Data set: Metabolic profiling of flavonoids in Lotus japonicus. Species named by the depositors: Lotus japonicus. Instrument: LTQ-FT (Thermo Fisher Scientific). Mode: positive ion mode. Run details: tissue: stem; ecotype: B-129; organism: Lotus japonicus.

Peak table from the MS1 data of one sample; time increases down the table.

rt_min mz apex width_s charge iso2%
36.85 333.0599 8.1e4 5 - -
36.86 641.1711 9.4e4 7 1 5
36.88 1095.2579 1.2e5 11 1 18
36.90 333.0604 1.3e5 9 1 -
36.90 495.0992 4.2e4 11 1 16
36.93 495.1130 2.5e6 11 1 2
36.93 247.5567 2.5e5 9 - -
36.93 247.5548 1.1e5 10 2 -
36.94 1011.2005 2.7e5 9 1 17
36.94 517.0951 1.6e5 12 1 2
37.11 609.1811 6.7e4 9 1 -
37.12 449.1780 5.8e4 10 1 -
37.27 1125.6829 3.8e4 37 - -
37.34 810.4141 1.1e5 35 2 -
37.40 761.2258 8.2e4 8 1 10
37.42 756.2705 1.8e5 7 1 9
37.44 721.2334 3.4e5 7 1 8
37.45 1225.3207 4.0e4 6 1 26
37.50 814.9872 5.2e4 35 1 102
37.53 667.2972 5.9e4 11 1 -
37.53 232.5541 3.8e4 5 - -
37.55 465.0903 9.7e4 14 - -
37.55 233.0530 6.6e4 11 - -
37.56 303.0498 2.4e5 9 - -
37.61 929.1976 4.6e4 15 - -
37.64 487.0846 1.8e5 39 1 -
37.64 716.1236 6.1e4 17 2 -
37.66 951.1793 3.3e5 36 1 17
37.66 983.1166 7.4e4 19 1 17
37.66 991.1111 6.4e4 18 1 49
37.72 376.0380 4.0e4 71 - -
37.75 303.0498 2.1e5 21 - -
37.77 303.0468 4.2e4 29 - -
37.79 627.1554 4.6e4 12 1 -
37.80 465.1022 5.9e6 28 1 1
37.80 232.5514 6.9e5 27 1 -
37.80 232.5498 2.4e5 29 2 -
37.80 466.0987 1.3e5 29 1 2
37.80 304.0532 4.2e4 28 - -
37.90 841.2754 2.4e5 12 1 12
37.90 863.2572 4.0e4 11 - -
37.93 948.1707 4.9e4 11 2 -
37.96 667.2969 4.2e4 12 - -
38.09 619.2018 4.1e4 13 1 -
38.12 654.2388 3.9e4 11 1 -
38.14 447.1285 4.3e4 8 1 -
38.31 538.2281 5.9e4 10 1 -
38.32 1123.6762 1.5e5 52 1 -
38.32 543.1834 6.4e4 9 1 -
38.42 484.2386 8.5e4 10 1 -
38.44 489.1940 5.0e4 10 1 -
38.65 239.5592 9.8e4 10 2 -
38.65 239.5573 4.2e4 11 2 -
38.67 479.1181 1.1e6 11 1 2
38.67 979.2105 3.0e5 10 1 14
38.67 317.0654 6.9e4 7 1 -
38.68 501.1002 1.7e5 15 1 -
38.73 635.2543 6.3e4 12 1 -
38.73 437.1442 4.4e4 12 1 -
38.80 667.2970 5.7e5 10 1 7
38.80 333.6490 4.3e4 9 2 -
38.81 689.2789 1.6e5 9 1 8
38.83 378.0350 4.3e4 90 - -
38.88 580.5989 5.5e4 14 - -
38.93 589.1913 8.8e5 10 1 4
38.93 624.2284 4.8e5 11 1 6
38.93 629.1838 3.0e5 12 1 7
38.93 559.1809 1.7e5 11 1 -
38.93 294.5960 7.1e4 10 2 -
38.97 580.0972 9.7e4 14 1 -
38.97 519.2072 5.0e4 11 1 -
38.97 376.0380 4.5e4 42 1 -
38.97 879.1285 4.2e4 17 1 14
38.97 536.2336 3.9e4 13 1 -
38.99 541.1890 3.8e4 13 1 -
39.01 926.2740 1.4e5 13 1 13
39.01 373.2213 4.3e4 6 - -
39.06 853.2753 7.1e4 8 1 13
39.07 635.2543 4.2e4 9 1 -
39.07 670.2913 3.8e4 11 1 -
39.09 373.2220 1.0e5 11 1 -
39.10 395.2039 7.3e4 13 - -
39.14 652.2808 4.0e4 10 1 -
39.15 859.2988 5.2e4 9 1 14
39.18 951.1792 1.9e5 9 1 14
39.18 333.0603 6.5e4 8 1 -
39.18 232.5496 4.3e4 9 2 -
39.20 465.1025 1.1e6 10 1 2
39.20 232.5514 9.5e4 9 2 -
39.22 487.0845 1.5e5 11 1 3
39.27 689.2789 6.0e4 11 1 -
39.28 667.2969 3.2e5 10 1 8
39.33 580.0971 1.2e5 11 2 -
39.33 583.1056 7.2e4 12 1 -
39.33 879.1283 7.2e4 17 - -
39.33 578.1502 6.4e4 13 1 -
39.35 609.2803 1.8e5 102 1 -
39.35 599.0706 4.3e4 18 1 -
39.46 317.0653 5.9e4 5 1 -
39.46 821.0895 3.7e4 8 1 53
